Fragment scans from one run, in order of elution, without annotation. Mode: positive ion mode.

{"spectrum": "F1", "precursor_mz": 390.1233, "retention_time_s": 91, "mz": [251.0908,252.0934,207.0674,181.0840,175.0370,216.1233,123.0446,179.0711,310.1610,166.0869,163.0790,147.0438,309.1796,141.0184], "intensity": [100,18,13,12,8,7,7,6,5,4,3,3,3,3]}

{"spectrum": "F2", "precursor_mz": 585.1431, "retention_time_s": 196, "mz": [233.0779,409.1102,234.0810,410.1133,199.0210,251.0880,211.0957,367.1358,585.1425,170.0563,411.1169], "intensity": [100,53,13,10,9,4,3,3,2,2,2]}

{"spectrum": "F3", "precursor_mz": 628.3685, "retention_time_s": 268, "mz": [412.2844,337.2531,413.2870,430.2940,338.2524,213.1605,319.2419,431.2970,209.1332,325.2561,199.1438,227.1440,159.1188,571.2360,365.2851,381.3100,158.0822,323.1527,295.2353,169.1027,255.2100,414.2861,180.1001,239.1796,293.2327,237.1731,197.1309], "intensity": [100,52,47,22,18,11,10,9,8,8,7,7,5,5,5,5,5,5,5,5,5,5,4,4,4,4,4]}

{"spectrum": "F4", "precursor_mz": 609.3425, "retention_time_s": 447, "mz": [609.3392,200.9486], "intensity": [100,3]}

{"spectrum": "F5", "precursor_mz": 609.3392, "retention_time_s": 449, "mz": [609.3393,607.3265], "intensity": [100,47]}

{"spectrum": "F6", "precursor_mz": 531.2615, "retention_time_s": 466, "mz": [531.2606,375.1686,319.1109], "intensity": [100,10,3]}

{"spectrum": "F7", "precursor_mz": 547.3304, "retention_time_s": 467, "mz": [375.1716,319.1098,431.2362,376.1745,509.2820,487.2920,263.0464,432.2332,320.1119,510.2888,377.1736,453.2248,488.2988], "intensity": [100,40,36,25,24,15,10,10,7,5,5,4,3]}

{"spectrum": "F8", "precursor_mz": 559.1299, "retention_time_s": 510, "mz": [559.1313,559.4231], "intensity": [100,3]}

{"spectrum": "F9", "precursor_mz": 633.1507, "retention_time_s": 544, "mz": [633.1487,357.0643,223.0646,356.0714,287.0153,299.0639,355.0672,281.0460,358.0733,371.1098,361.0276], "intensity": [100,3,2,2,1,1,1,1,1,1,1]}

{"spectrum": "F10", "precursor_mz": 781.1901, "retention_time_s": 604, "mz": [781.1877,355.0683,357.0660,356.0716,299.0626,223.0636,281.0509,358.0669,431.0865,373.0959,301.0605,285.0079,371.1008,225.0595,300.0652,341.0216,361.0236,359.0271,372.0994,286.0059,360.0284,447.1218,287.0104,430.0872,283.0475,343.0152,359.0615,268.0009,149.0441,429.0887,207.0309,282.0511,446.1187,147.0628,342.0155,374.0891], "intensity": [100,14,14,12,7,6,6,5,5,4,4,4,4,3,3,3,3,3,3,2,2,2,2,2,2,2,2,2,2,2,2,2,2,2,1,1]}

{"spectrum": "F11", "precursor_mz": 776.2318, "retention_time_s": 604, "mz": [355.0700,356.0682,299.0596,371.1008,223.0632,359.0303,429.0881,357.0652,285.0105,341.0185,281.0500,372.1010,149.0454,297.0826,266.9975,373.0970,360.0292,445.1187,300.0606,225.0460,415.0365,430.0844,431.0899,73.0458,224.0623,358.0681,282.0513,286.0116,361.0247,167.0513,147.0640,301.0610,298.0798,344.9783,267.9956,446.1151], "intensity": [100,26,25,24,24,23,23,19,17,14,12,9,7,7,7,7,7,6,6,6,6,6,6,5,5,5,5,5,4,4,4,3,3,3,3,3]}

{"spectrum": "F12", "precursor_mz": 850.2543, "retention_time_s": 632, "mz": [355.0697,371.1007,356.0706,359.0279,299.0613,429.0891,223.0627,357.0692,285.0100,281.0508,341.0190,372.1019,430.0887,373.0965,360.0290,445.1185,300.0616,297.0828,225.0449,149.0444,266.9978,431.0901,301.0591,147.0650,446.1185,415.0377,224.0628,73.0471,361.0254,239.0950,342.0168,358.0684,167.0537,286.0094,283.0478,207.0331], "intensity": [100,44,37,29,28,26,22,20,16,16,15,13,11,10,10,9,7,7,7,6,6,5,5,5,5,5,5,5,4,4,4,4,3,3,3,3]}

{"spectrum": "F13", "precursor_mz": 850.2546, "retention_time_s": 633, "mz": [355.0707,356.0695,359.0287,371.1004,223.0628,299.0615,429.0876,357.0672,285.0111,341.0179,281.0507,445.1202,372.1039,360.0288,361.0255,266.9968,225.0437,300.0608,430.0876,373.1006,297.0797,167.0544,301.0575,342.0210,282.0519,149.0441,224.0642,343.0151,226.0455,221.0849,447.1230,358.0696,415.0393,446.1115,286.0124,239.0958], "intensity": [100,38,38,31,31,28,27,23,19,17,16,12,11,11,10,8,8,8,7,7,7,7,7,6,6,5,5,5,5,5,4,4,4,4,4,4]}

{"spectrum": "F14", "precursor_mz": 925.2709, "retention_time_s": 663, "mz": [355.0705,371.1009,429.0892,359.0268,356.0703,299.0623,357.0687,223.0637,341.0181,445.1183,285.0090,281.0512,372.1032,373.0976,430.0896,431.0878,297.0826,360.0293,446.1185,361.0293,447.1122,300.0626,342.0183,415.0322,358.0672,282.0531,149.0443,224.0630,225.0434,416.0361,503.1065,221.0807,374.0943,267.0017,432.0830,302.0669], "intensity": [100,50,37,28,28,23,22,19,17,15,13,13,13,12,12,10,9,9,7,7,6,6,6,5,5,5,5,5,4,4,4,4,3,3,3,3]}

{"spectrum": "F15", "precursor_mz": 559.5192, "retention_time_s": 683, "mz": [559.5156,559.3694,559.1365,559.4301], "intensity": [100,4,3,3]}

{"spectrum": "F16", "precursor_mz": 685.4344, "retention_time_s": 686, "mz": [685.4356,683.5270], "intensity": [100,1]}

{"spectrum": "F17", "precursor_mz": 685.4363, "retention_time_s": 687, "mz": [685.4362], "intensity": [100]}

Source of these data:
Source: Homo sapiens
Instrument: maXis
Method: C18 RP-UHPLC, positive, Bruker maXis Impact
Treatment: before probiotic supplement
Clinical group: pregnant
Material: urine
Title: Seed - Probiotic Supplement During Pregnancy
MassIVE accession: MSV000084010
